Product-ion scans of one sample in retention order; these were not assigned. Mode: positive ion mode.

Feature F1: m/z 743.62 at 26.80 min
mass|rel. int.
390.184|114
397.357|192
411.002|127
429.069|121
431.292|141
454.151|204
455.471|142
482.372|248
483.586|152
497.541|150
523.008|348
540.227|177
569.159|191
603.187|186
611.334|183
616.233|164
661.059|142
665.170|111
667.541|145
685.416|172
685.994|216
697.592|127
700.554|117
707.149|399
708.603|146
716.394|138
725.413|999
726.209|305

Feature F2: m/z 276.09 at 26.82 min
mass|rel. int.
164.012|55
188.181|67
191.176|53
192.136|69
199.064|56
202.159|53
203.142|96
203.940|72
205.030|56
206.134|51
208.187|48
216.041|204
217.131|60
219.188|81
220.088|80
229.194|76
230.197|121
231.055|118
232.164|253
233.153|98
234.156|122
244.248|108
247.243|140
248.138|185
257.150|244
258.167|999
259.167|156
261.325|124

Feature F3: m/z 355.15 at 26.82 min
mass|rel. int.
128.927|26
142.863|67
295.188|74
296.204|29
311.155|23
313.165|999
314.214|268
327.150|22
331.009|237
331.946|116
336.159|34
337.129|130
338.143|41

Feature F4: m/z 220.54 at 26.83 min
mass|rel. int.
110.081|73
132.982|85
134.127|87
135.083|79
137.843|152
148.050|147
149.098|129
150.112|122
161.057|196
162.069|288
163.138|94
163.967|171
173.177|62
175.143|171
176.000|180
177.093|167
178.112|272
179.129|203
180.203|60
190.132|154
191.126|252
192.047|306
193.237|197
199.823|63
202.041|999
203.165|988
204.132|508
205.092|198

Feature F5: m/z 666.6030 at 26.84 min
mass|rel. int.
358.239|218
363.092|112
410.406|234
419.258|150
425.315|112
439.371|159
482.050|99
505.403|191
534.341|108
539.446|329
540.242|429
546.916|392
549.793|126
551.077|227
563.856|135
591.114|154
594.402|120
602.121|248
606.092|101
609.086|255
620.243|211
621.244|120
622.241|136
623.221|310
637.390|151
639.328|342
648.318|926
649.417|999

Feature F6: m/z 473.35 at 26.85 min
mass|rel. int.
302.020|43
306.002|28
309.059|36
311.181|34
320.989|30
326.287|29
345.098|41
347.051|31
355.192|114
357.362|46
400.021|28
411.393|73
412.500|69
413.321|999
414.309|84
415.021|82
416.355|39
419.406|50
427.024|108
429.308|83
430.340|134
431.283|991
436.966|50
442.058|46
445.153|28
454.229|32
455.210|527
456.133|160

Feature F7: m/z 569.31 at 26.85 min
mass|rel. int.
329.899|111
331.055|326
333.076|116
369.202|131
413.217|105
442.345|108
452.951|160
455.370|128
482.695|276
484.666|245
501.007|117
507.304|201
508.429|131
509.401|146
510.205|130
523.303|475
524.294|186
525.333|500
526.377|272
533.085|211
538.700|137
540.207|209
541.281|274
542.153|169
550.381|500
551.045|999
551.573|162
552.230|841

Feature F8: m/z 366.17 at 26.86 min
mass|rel. int.
204.192|156
248.164|77
267.214|60
286.087|67
287.233|59
291.201|64
292.129|105
294.256|72
304.214|88
306.231|169
307.180|132
308.149|75
319.156|81
319.940|129
320.653|82
322.215|143
323.011|60
324.128|69
325.294|130
326.228|75
334.107|100
336.137|57
337.248|100
338.251|247
339.003|89
347.183|582
348.142|999
349.113|455

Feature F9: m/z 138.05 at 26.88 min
mass|rel. int.
55.906|81
93.958|55
94.869|242
95.999|999
96.880|556
109.002|71
110.084|814
119.861|336
121.144|341
122.858|54

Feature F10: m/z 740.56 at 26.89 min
mass|rel. int.
325.223|685
333.251|364
346.307|264
357.011|412
397.072|418
406.269|504
410.175|295
419.256|399
430.935|334
444.447|291
575.399|324
590.193|285
613.322|613
620.567|288
621.289|371
628.215|279
654.682|575
660.117|662
672.282|554
681.375|402
695.127|280
696.186|459
697.663|296
704.114|446
705.405|739
722.136|999
723.372|762
726.504|426

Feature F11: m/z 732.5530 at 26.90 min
mass|rel. int.
332.035|157
344.077|117
357.696|177
365.017|85
376.126|98
386.365|90
399.123|111
400.299|183
418.300|133
420.965|90
432.418|85
466.149|104
469.852|79
478.434|109
491.314|103
496.449|170
606.827|100
620.211|163
652.402|141
664.350|83
674.197|307
685.879|198
686.437|79
696.090|85
700.811|150
704.044|120
714.361|999
715.536|144

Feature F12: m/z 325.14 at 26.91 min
mass|rel. int.
142.819|999
198.091|33
209.122|31
212.049|26
237.112|22
243.086|22
251.237|24
254.144|23
255.148|23
263.252|26
264.196|21
265.149|50
266.132|30
268.118|593
269.146|209
279.054|84
280.213|23
281.185|39
282.211|58
283.059|56
289.141|44
297.292|90
298.185|22
306.264|72
307.057|432
308.112|78

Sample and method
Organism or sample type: Ircinia campana
Mass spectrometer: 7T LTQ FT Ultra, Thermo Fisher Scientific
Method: reverse phase LC, positive ESI, FT-ICR
Setting: near-shore hard bottom reef
Material: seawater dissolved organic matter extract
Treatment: exhalent seawater
Dataset: MetaboLights MTBLS281 - GNPS Sponge exhalent seawater contains a unique chemical profile of dissolved organic matter
Keywords: Coral reef sea water
